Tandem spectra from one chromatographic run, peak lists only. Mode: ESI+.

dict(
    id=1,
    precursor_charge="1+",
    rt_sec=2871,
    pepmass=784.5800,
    mz=np.array([184.0559,185.0416,629.6135,643.6970,724.5733,725.5523]),
    i=np.array([1.00,0.05,0.07,0.03,0.18,0.17])
)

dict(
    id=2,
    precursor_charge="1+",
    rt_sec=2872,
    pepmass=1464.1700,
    mz=np.array([718.6042,720.6420,732.6428,744.6150,746.0130,746.6788,758.7360,760.6859,901.6952,929.7352]),
    i=np.array([0.60,0.47,0.12,0.31,0.06,1.00,0.06,0.11,0.08,0.06])
)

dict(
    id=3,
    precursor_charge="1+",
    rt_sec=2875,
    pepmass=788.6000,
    mz=np.array([183.9987,184.9814,185.9817,603.5559]),
    i=np.array([1.00,0.18,0.05,0.16])
)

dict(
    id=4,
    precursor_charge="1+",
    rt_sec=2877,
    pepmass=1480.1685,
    mz=np.array([720.6522,721.6454,734.6929,735.6979,746.6643,747.6851,760.6730,761.6539,774.6459,775.6581]),
    i=np.array([1.00,0.92,0.27,0.26,0.29,0.29,0.69,0.77,0.14,0.13])
)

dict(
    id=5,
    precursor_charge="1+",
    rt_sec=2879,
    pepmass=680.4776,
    mz=np.array([185.1053,341.4211,342.3752,444.3857,596.5372,605.4467,623.5008,624.4777,662.5676,663.6237]),
    i=np.array([0.10,0.13,0.06,0.06,0.12,0.07,0.20,1.00,0.45,0.97])
)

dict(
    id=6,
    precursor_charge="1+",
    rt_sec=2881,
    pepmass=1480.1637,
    mz=np.array([720.6575,734.6497,746.6797,747.6617,748.6659,760.6427,761.6190,774.6698,943.7366,1421.2083]),
    i=np.array([1.00,0.25,0.25,0.07,0.07,0.71,0.05,0.14,0.10,0.07])
)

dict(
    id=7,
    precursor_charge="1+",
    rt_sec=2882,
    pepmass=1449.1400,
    mz=np.array([703.7405,704.8043,744.6787,746.7719,747.7351,760.8317,774.6188,927.7745,929.7759,1390.2429]),
    i=np.array([0.55,0.06,0.04,0.93,0.14,0.15,0.04,0.05,1.00,0.05])
)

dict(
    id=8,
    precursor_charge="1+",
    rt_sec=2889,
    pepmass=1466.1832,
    mz=np.array([719.6526,720.6527,721.6589,734.6340,746.6544,747.6533,760.6620,903.8387,929.7399,1407.3069]),
    i=np.array([0.04,0.92,0.04,0.12,1.00,0.07,0.17,0.06,0.08,0.06])
)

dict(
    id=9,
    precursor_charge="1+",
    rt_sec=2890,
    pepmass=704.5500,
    mz=np.array([184.0314,339.2854,340.2975,341.2865,364.2787,365.2639,366.2633,391.2769,563.5720,686.5751]),
    i=np.array([0.22,0.16,0.28,0.18,0.68,1.00,0.59,0.04,0.08,0.34])
)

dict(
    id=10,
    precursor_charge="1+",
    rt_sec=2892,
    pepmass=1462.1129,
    mz=np.array([692.6491,716.5990,718.6024,720.6995,730.6420,742.6656,744.6200,746.5994,758.7325,772.7658]),
    i=np.array([0.09,0.28,0.79,0.14,0.07,0.11,1.00,0.34,0.22,0.07])
)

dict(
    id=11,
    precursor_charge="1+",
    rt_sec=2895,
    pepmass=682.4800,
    mz=np.array([264.2518,441.3076,442.3389,502.5227,520.5798,562.5481,584.6337,664.5585,665.5534,673.7620]),
    i=np.array([0.52,0.20,0.20,0.74,0.17,0.78,1.00,0.32,0.54,0.21])
)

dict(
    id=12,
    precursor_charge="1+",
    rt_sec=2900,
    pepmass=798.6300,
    mz=np.array([184.0010,184.9935,186.0553,657.5729,664.4927,739.5147,755.5100]),
    i=np.array([1.00,0.17,0.06,0.08,0.11,0.03,0.21])
)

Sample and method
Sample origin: Homo sapiens
Mass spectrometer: LTQ Orbitrap Velos
Preparation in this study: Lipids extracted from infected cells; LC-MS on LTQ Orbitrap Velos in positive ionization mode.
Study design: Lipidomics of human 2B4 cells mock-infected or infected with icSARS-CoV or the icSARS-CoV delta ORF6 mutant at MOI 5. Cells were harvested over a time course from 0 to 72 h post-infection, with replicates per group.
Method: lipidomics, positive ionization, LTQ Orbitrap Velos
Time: 0 h post-infection
Treatment: mock infection
Material: cells
Strain: 2B4
Dose: MOI 5
Data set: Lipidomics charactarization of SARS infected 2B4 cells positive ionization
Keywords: proteomics
